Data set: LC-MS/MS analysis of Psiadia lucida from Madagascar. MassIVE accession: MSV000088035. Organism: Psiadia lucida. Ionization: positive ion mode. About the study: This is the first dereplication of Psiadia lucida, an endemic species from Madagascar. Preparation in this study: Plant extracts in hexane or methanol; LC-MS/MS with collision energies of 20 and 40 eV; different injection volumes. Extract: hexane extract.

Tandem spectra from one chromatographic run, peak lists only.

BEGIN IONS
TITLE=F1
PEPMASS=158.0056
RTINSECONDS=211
55.9348 111
56.9649 124
70.0653 61
72.9366 49
74.9308 76
78.9970 36
90.9479 33
97.0076 999
108.9588 244
125.9614 89
126.9690 109
153.0074 44
END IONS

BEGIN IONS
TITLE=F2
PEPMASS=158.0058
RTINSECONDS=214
55.9345 101
56.9649 150
70.0654 65
72.9373 65
74.9310 69
76.9280 34
78.9966 33
90.9483 42
97.0078 999
108.9588 217
125.9610 75
126.9694 137
END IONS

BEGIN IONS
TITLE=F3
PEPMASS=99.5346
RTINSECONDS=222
55.9344 260
56.9650 999
57.9352 88
62.9897 211
71.9518 75
74.9770 36
77.9877 43
86.9935 75
92.9880 32
95.9985 32
97.0071 176
END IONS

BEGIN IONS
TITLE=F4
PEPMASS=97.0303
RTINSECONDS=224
53.9389 64
55.9347 324
56.9650 999
57.9348 55
62.9898 146
71.9510 56
72.9356 56
77.0101 31
86.9941 57
90.9492 32
92.9858 69
95.0181 111
END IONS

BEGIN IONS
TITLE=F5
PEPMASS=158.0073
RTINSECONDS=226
55.9344 152
56.9650 137
70.0646 41
72.9373 37
74.9313 81
78.9973 40
90.9478 50
97.0077 999
108.9585 254
125.9607 59
126.9689 156
END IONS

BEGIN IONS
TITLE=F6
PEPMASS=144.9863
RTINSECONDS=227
45.0336 33
56.0497 330
56.9648 533
58.0653 87
60.9580 44
62.9291 999
64.9274 502
70.0655 283
71.9521 108
74.9758 33
84.0681 76
84.9597 44
86.0611 34
88.0758 79
97.0078 434
98.9506 288
99.0037 128
99.0919 322
100.9480 163
107.9731 64
108.9589 43
110.9952 34
117.0139 38
121.9667 56
123.9654 34
125.9842 112
126.9711 40
138.9919 113
END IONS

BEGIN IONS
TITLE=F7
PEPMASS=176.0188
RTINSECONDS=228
56.9650 105
61.0285 999
89.0602 86
91.0544 116
97.0076 143
115.0550 58
138.9917 31
139.0185 33
END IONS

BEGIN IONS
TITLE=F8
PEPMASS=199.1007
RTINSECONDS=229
53.0388 195
55.0545 127
55.9345 994
56.9650 450
65.0386 195
67.0541 140
72.9373 201
79.0546 252
81.0697 277
90.9477 243
91.0544 833
95.0493 112
97.0075 686
105.0696 162
108.9581 999
123.0134 685
123.9451 187
124.0150 138
125.0028 137
125.9612 563
126.9698 536
131.9743 112
138.9911 156
146.9617 152
153.9560 97
174.9851 475
176.9797 106
194.9912 125
END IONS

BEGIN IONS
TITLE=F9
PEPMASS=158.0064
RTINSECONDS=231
55.9347 97
56.9649 116
70.0646 53
72.9370 40
74.9316 66
78.9974 32
90.9479 34
97.0076 999
108.9585 245
125.9609 77
126.9692 131
END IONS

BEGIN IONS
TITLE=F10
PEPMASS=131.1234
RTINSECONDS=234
45.0343 81
55.9342 80
56.0494 54
56.9648 164
61.0283 40
62.9289 119
70.0651 71
78.9975 30
85.0759 41
97.0079 999
98.9502 43
99.0035 78
108.9579 31
126.9689 41
END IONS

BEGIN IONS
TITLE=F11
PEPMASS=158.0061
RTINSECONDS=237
55.9347 113
56.9650 106
70.0649 38
72.9374 50
74.9309 59
78.9970 34
90.9479 49
97.0078 999
108.9586 243
125.9611 74
126.9699 111
END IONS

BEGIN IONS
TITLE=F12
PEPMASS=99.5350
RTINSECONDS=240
44.9801 75
55.9345 283
56.9650 999
57.9350 89
59.9298 49
62.9903 262
71.9522 70
74.9760 32
77.9876 47
86.9932 171
88.0225 51
92.9855 131
95.9992 69
97.0073 295
END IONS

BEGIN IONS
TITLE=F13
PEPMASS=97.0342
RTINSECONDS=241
51.0232 66
52.0270 47
55.9345 482
55.9816 32
56.9335 31
56.9652 999
57.9352 59
59.9292 53
60.0222 32
62.9628 36
62.9901 84
63.0238 31
63.9418 30
67.9242 41
71.9506 90
72.9367 39
74.9759 54
77.0106 34
81.0329 34
86.9934 96
90.9480 73
92.9860 132
95.0189 140
END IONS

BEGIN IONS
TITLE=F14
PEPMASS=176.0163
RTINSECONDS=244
55.9351 33
56.9648 408
61.0285 999
62.0311 38
65.0393 49
71.9519 49
74.9308 106
79.0536 33
84.9599 57
89.0610 83
90.9036 39
91.0543 458
92.9008 113
92.9850 35
97.0082 327
108.9585 126
109.9779 39
110.9964 53
115.0547 199
117.0696 56
125.9825 40
126.9692 53
128.9637 41
138.9917 90
139.0183 52
144.9347 35
146.9323 134
152.0231 42
END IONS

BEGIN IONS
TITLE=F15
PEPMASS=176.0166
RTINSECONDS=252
55.9342 84
56.9650 769
61.0287 828
65.0389 84
71.9516 90
74.9310 160
76.9274 71
78.9968 78
84.9602 81
89.0591 74
91.0539 999
92.9007 171
92.9859 83
97.0078 689
98.9742 67
104.9088 75
108.9594 120
110.9962 99
115.0546 284
125.9834 87
126.9691 107
128.9218 83
128.9624 85
138.0358 82
138.9911 116
144.9346 83
146.9324 241
152.0223 98
END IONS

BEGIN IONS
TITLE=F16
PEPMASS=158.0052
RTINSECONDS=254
55.9346 124
56.9648 105
70.0652 34
72.9372 50
74.9312 69
78.9972 35
90.9476 41
97.0077 999
108.9586 267
125.0028 36
125.9611 97
126.9692 148
END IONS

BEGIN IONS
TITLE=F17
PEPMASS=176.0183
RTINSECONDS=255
55.9344 100
56.9651 969
60.9574 75
61.0288 662
65.0386 128
74.9312 123
76.9279 65
79.0553 122
84.9598 75
89.0584 64
91.0543 999
92.9001 219
92.9860 74
97.0080 968
108.9587 149
109.9782 104
110.9969 108
115.0538 549
125.9621 76
125.9856 67
126.9696 79
128.9232 68
134.0115 82
138.9918 190
139.0183 75
146.9316 288
146.9728 74
153.0079 81
END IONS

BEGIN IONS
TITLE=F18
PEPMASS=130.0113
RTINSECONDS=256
45.0340 52
55.9343 106
56.0495 57
56.9651 105
62.9291 75
70.0654 67
78.9975 38
97.0080 999
99.0035 93
108.9586 36
125.9618 46
END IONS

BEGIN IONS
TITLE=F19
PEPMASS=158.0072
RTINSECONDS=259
55.9346 115
56.9651 88
70.0648 32
72.9367 35
74.9309 68
76.9276 36
78.9973 32
90.9481 38
97.0075 999
108.9584 244
125.9608 82
126.9689 123
END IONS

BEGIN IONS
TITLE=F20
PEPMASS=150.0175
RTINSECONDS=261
45.0340 105
53.0386 80
56.9652 539
62.9289 105
63.9279 56
64.9270 126
70.0657 77
71.9522 53
78.9965 61
80.9452 58
91.0538 127
97.0077 999
98.9501 59
99.0028 204
100.9489 88
105.0024 62
105.0451 96
108.9573 55
110.9971 75
113.9816 60
116.9656 78
117.0560 58
118.0350 103
123.0143 519
124.0162 74
131.9546 60
138.0351 69
138.9908 60
END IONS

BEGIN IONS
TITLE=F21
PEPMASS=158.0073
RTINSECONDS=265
55.9348 120
56.9650 71
70.0655 42
72.9370 44
74.9307 96
76.9282 34
78.9967 30
90.9485 35
97.0076 999
108.9584 251
125.9607 93
126.9687 120
END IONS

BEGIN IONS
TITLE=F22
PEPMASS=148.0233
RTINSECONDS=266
45.0337 112
55.9345 88
56.0498 727
56.9652 606
58.0660 171
62.9292 221
64.9274 999
70.0651 475
74.9763 54
79.0544 51
84.0682 156
88.0754 218
91.0537 126
97.0077 942
98.9496 65
99.0030 262
99.0914 870
100.0944 87
100.9482 388
108.9577 60
115.0546 51
116.9661 112
117.0585 53
118.0357 74
120.0808 52
123.0143 111
123.9641 69
138.9912 65
END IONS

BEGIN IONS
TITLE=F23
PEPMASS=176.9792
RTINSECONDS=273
53.0390 85
55.0537 46
56.9651 657
65.0385 110
71.9522 47
74.9313 143
74.9756 48
76.9271 54
79.0540 119
84.9601 81
90.9474 46
91.0541 999
92.9003 111
97.0080 419
103.0546 79
105.0713 112
108.9592 126
110.9976 120
115.0548 690
117.0702 90
120.9821 46
125.9838 89
126.9686 99
138.9918 112
146.9333 151
146.9727 80
150.9759 56
174.9851 247
END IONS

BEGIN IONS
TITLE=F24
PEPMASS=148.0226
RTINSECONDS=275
45.0344 69
55.9337 66
56.0496 611
56.9651 586
58.0652 175
62.9287 154
64.9272 870
65.0390 74
70.0652 530
71.9534 82
84.0684 108
88.0759 98
90.9036 71
97.0078 999
98.9497 61
99.0033 177
99.0921 819
100.9485 325
108.9597 80
110.9976 56
115.0532 47
116.9652 72
117.0145 49
122.0181 49
123.0147 140
123.9649 68
125.9838 94
138.9934 58
END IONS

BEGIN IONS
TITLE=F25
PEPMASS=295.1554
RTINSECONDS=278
55.0546 36
56.9646 71
59.0500 39
84.9592 118
88.0217 999
89.0256 36
90.0177 45
97.9915 32
120.9812 37
138.9911 175
152.0244 32
158.9280 52
162.0405 663
163.0427 57
164.0362 35
194.9492 56
END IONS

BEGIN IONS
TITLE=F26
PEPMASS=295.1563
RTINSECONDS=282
56.9650 44
69.0707 30
81.0721 40
84.9599 61
88.0216 999
89.0245 63
90.0179 55
120.9821 34
138.9911 165
152.0245 40
162.0412 659
163.0430 59
164.0366 55
194.9492 61
END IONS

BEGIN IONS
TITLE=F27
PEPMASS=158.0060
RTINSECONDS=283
55.9343 105
56.9651 83
70.0654 40
72.9375 40
74.9310 78
76.9274 34
90.9477 53
97.0075 999
108.9581 225
125.9613 79
126.9689 132
END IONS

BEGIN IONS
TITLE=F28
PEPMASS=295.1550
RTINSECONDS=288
84.9598 80
88.0215 999
89.0253 40
90.0171 42
120.9798 45
138.9913 148
162.0405 581
163.0449 46
164.0371 60
194.9478 61
END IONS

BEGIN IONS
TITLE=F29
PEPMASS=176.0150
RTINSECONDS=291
55.0540 69
55.9343 84
56.9650 862
65.0393 87
74.9302 245
74.9743 73
76.9271 113
78.9970 98
79.0540 55
84.9606 75
91.0539 999
92.9007 287
97.0074 478
97.9922 57
99.0040 53
108.9573 195
110.9967 83
115.0541 279
117.0564 57
119.8956 72
125.9836 94
126.9688 132
134.0123 90
138.9903 210
144.9347 56
146.9324 338
146.9731 71
152.0231 79
END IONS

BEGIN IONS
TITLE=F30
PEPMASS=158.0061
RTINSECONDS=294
55.9345 100
56.9650 81
70.0655 47
72.9371 50
74.9311 109
78.9970 33
90.9473 46
97.0076 999
108.9587 230
125.9614 79
126.9687 101
END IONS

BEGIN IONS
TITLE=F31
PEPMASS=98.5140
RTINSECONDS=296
44.9805 62
45.9879 73
46.9949 94
47.9655 68
51.0245 51
54.9382 56
55.9349 999
56.0505 101
56.9650 915
57.9342 215
58.9614 106
62.9895 748
65.0380 54
71.9542 57
72.9383 102
74.9749 81
77.9881 230
78.0132 51
79.0786 54
86.0030 55
86.9935 275
87.0062 67
90.9479 256
92.9851 74
95.0142 75
95.0215 110
95.9987 190
97.0063 131
END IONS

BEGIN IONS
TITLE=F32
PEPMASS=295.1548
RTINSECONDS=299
84.9600 54
88.0214 999
89.0234 40
138.9922 110
162.0406 469
163.0439 53
164.0368 57
176.9389 32
194.9492 53
END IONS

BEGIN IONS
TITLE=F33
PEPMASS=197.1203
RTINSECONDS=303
53.0390 104
55.0540 116
55.9348 348
56.9650 296
65.0385 85
67.0548 112
72.9371 86
74.9308 155
79.0542 308
81.0701 195
84.9591 100
91.0544 999
93.0699 118
95.0497 149
97.0076 797
105.0697 256
106.9632 96
108.9583 287
115.0545 113
117.0699 156
123.0128 87
125.0029 146
125.9614 263
126.9690 154
131.9744 84
138.9915 187
156.9746 101
174.9846 508
END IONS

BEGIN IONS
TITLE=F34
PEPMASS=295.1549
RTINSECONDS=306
56.9643 50
84.9590 42
88.0215 999
90.0178 48
91.0548 49
98.0966 40
138.9919 164
162.0408 635
164.0364 57
176.9382 53
194.9485 77
END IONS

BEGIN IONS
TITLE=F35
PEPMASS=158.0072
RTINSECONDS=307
55.9346 108
56.9650 87
70.0655 42
72.9370 35
74.9307 94
76.9278 38
78.9967 37
90.9477 47
97.0078 999
108.9582 229
125.9613 77
126.9685 128
END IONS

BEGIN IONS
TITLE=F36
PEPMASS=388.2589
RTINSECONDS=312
45.0340 674
84.9610 510
89.0596 750
95.0865 165
120.9806 113
133.0866 147
133.1007 115
138.9923 467
149.0241 346
176.9406 124
194.9480 129
206.0315 108
226.9614 116
230.9325 121
232.9250 113
238.9190 125
250.9395 364
292.9224 161
294.8595 109
308.9281 129
318.8994 176
336.9134 999
337.9144 120
346.9018 115
354.9246 289
364.9174 145
366.9107 124
382.9162 109
END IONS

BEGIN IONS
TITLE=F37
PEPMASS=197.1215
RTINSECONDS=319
45.0346 124
53.0390 219
55.0548 158
55.9343 342
56.9649 306
65.0387 129
74.9309 148
76.9281 111
77.0387 115
79.0539 327
81.0700 221
84.9601 98
91.0542 917
95.0487 203
97.0074 999
103.0540 89
105.0453 103
105.0698 452
108.9590 279
109.0637 148
115.0538 141
125.0025 265
125.9610 206
126.9700 176
133.1008 143
138.9916 172
174.9850 620
194.9894 92
END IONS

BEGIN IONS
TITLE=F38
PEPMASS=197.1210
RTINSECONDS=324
45.0342 107
53.0391 126
55.0546 145
55.9346 266
56.9648 333
65.0387 80
67.0544 210
74.9310 152
79.0546 205
81.0699 142
90.9479 75
91.0543 999
93.0702 96
95.0496 96
97.0078 717
105.0699 353
107.0861 78
108.9581 241
115.0550 143
123.9452 73
125.0029 169
125.9614 141
126.9690 212
131.9730 68
138.9913 82
156.9730 81
174.9849 435
176.9797 66
END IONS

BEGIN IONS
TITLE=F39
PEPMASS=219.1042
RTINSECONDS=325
55.0547 71
56.9650 999
67.0550 79
71.9525 60
79.0221 78
79.0539 124
81.0692 66
84.9596 264
91.0547 339
92.9854 60
93.0706 62
97.9911 76
98.9747 88
102.9700 64
105.0694 264
108.9581 85
115.0555 67
119.0859 127
120.9813 122
128.0622 62
131.0839 76
134.9979 72
138.9916 510
152.0242 106
153.0072 96
174.9832 95
194.9439 67
212.9574 63
END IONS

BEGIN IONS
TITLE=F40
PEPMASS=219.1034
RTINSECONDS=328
55.0535 106
56.9652 999
67.0539 125
69.0708 112
79.0552 192
81.0703 353
84.9603 224
91.0545 324
93.0702 161
95.0855 171
97.0085 167
102.9706 143
105.0706 508
107.0872 167
110.9962 223
115.0548 111
119.0868 259
120.0306 174
120.9820 103
125.9831 148
128.0631 110
130.0779 120
134.0125 207
138.9928 520
152.0231 182
153.0087 214
190.9565 109
194.9478 142
END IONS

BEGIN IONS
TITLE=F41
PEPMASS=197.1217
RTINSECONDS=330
53.0388 195
55.0546 142
55.9349 175
56.9650 301
65.0384 90
67.0547 157
72.9375 81
74.9308 225
76.9272 82
79.0544 294
81.0695 221
91.0542 999
93.0689 89
95.0495 83
97.0077 989
105.0706 370
108.9589 311
115.0541 170
117.0698 117
118.0788 67
125.0027 216
125.9607 227
126.9693 120
133.1014 89
138.9909 91
174.9851 449
176.9814 79
194.9927 73
END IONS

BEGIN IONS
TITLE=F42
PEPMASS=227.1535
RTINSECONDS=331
55.0544 152
55.9343 780
56.9651 662
58.9605 194
70.0654 355
81.0689 135
84.9594 843
91.0541 263
105.0702 226
108.9589 758
110.9970 176
118.9425 244
120.9804 220
123.9462 214
125.9608 250
126.9687 503
131.9753 140
134.9966 150
136.9534 344
138.9916 999
146.9627 159
148.9619 158
152.0225 194
153.0069 176
154.9640 508
174.9857 727
184.9684 144
194.9484 136
END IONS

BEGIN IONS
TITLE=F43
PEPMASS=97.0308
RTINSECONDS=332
44.9811 45
47.9680 40
51.9400 42
55.9347 415
56.9649 999
57.9357 82
58.9519 54
58.9976 65
59.9988 39
62.9907 307
63.9972 83
65.9259 179
71.9503 43
72.9385 80
74.9748 41
77.0177 46
77.9882 52
78.0085 63
79.0070 100
86.0044 63
86.9914 48
90.9486 75
92.9858 93
95.0078 55
95.0195 113
END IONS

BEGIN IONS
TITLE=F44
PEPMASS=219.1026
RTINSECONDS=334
55.0542 337
56.9651 999
74.9313 114
74.9752 102
76.9272 119
81.0704 285
84.9599 239
91.0539 485
93.0706 116
95.0858 105
97.9923 103
98.9759 226
102.9699 191
105.0704 405
107.0858 131
108.9578 153
110.9964 236
119.0866 268
120.9813 198
125.9851 101
129.0704 114
131.0832 186
138.9919 909
141.9682 110
152.0234 195
153.0064 242
190.9553 109
194.9453 128
END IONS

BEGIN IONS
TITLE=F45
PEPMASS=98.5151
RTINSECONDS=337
44.9780 74
48.9919 48
49.9617 46
51.0212 55
51.9408 96
53.0015 39
55.9345 685
56.9647 999
57.9354 114
58.9608 117
62.9895 456
63.9884 39
63.9976 50
65.0375 41
68.9970 46
70.0649 42
72.9373 187
74.9743 74
77.9887 96
86.9932 315
88.0240 43
90.9477 129
92.9855 133
94.9741 59
95.9978 194
96.0189 70
96.9936 39
97.0078 94
END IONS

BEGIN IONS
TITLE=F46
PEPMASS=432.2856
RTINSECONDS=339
45.0337 999
46.0377 31
87.0441 45
89.0597 942
107.0697 167
133.0861 219
250.9402 40
END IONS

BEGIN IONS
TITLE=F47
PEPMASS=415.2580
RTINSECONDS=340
45.0341 999
57.0707 163
84.0398 132
84.9592 351
89.0599 665
95.0844 235
97.0651 302
105.0698 246
107.0693 131
109.0652 178
117.0683 160
120.9823 206
133.0857 140
138.9928 298
139.9784 136
143.0847 227
163.0376 163
213.1683 124
222.9455 163
234.9584 163
250.9379 371
292.9214 125
310.9429 150
331.2141 241
335.8562 210
350.9358 136
365.8740 143
368.8874 166
END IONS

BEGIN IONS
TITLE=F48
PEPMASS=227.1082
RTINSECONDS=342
55.9349 519
56.9647 858
67.0536 193
71.9525 149
84.9595 622
91.0539 310
92.9870 187
97.0081 128
102.9693 153
108.9579 804
115.0530 172
118.9446 143
120.9810 274
123.9454 228
125.9613 268
126.9686 457
136.9540 204
138.9917 999
148.9617 255
152.0224 150
153.0069 210
153.9566 131
154.9635 388
156.9733 182
158.9917 131
170.9632 138
174.9858 762
184.9702 136
END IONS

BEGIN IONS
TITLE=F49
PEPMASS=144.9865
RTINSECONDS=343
56.0495 220
56.9648 596
58.0652 61
62.9291 999
64.9273 538
65.0389 44
70.0650 166
71.9519 167
80.9401 41
84.0692 44
84.9594 88
88.0765 41
91.0547 33
92.9868 38
97.0078 573
98.9500 272
99.0035 129
99.0920 284
100.9483 178
107.9724 44
110.9965 53
120.9810 48
121.9667 81
125.9840 139
138.9919 171
END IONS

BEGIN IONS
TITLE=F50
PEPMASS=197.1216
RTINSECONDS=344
53.0386 200
55.0545 147
55.9345 160
56.9650 310
65.0385 185
67.0543 306
74.9307 183
77.0381 138
79.0540 357
81.0697 188
91.0540 999
92.0576 91
93.0689 177
95.0486 128
97.0076 825
105.0698 582
107.0857 169
108.9575 203
115.0540 82
117.0692 126
118.0760 95
119.0858 79
125.0019 139
125.9603 159
126.9687 103
133.1018 141
138.9898 101
174.9847 391
END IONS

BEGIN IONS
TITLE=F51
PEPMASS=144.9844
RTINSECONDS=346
56.0500 263
56.9650 494
58.0659 57
62.9291 999
64.9275 374
70.0651 166
71.9517 167
84.9592 68
89.9636 31
91.0538 41
97.0074 523
98.9501 354
99.0025 138
99.0916 225
100.9482 179
107.9729 51
108.9581 43
110.9976 41
117.0135 31
120.9814 59
121.9653 76
123.9645 36
125.9835 112
138.9911 194
END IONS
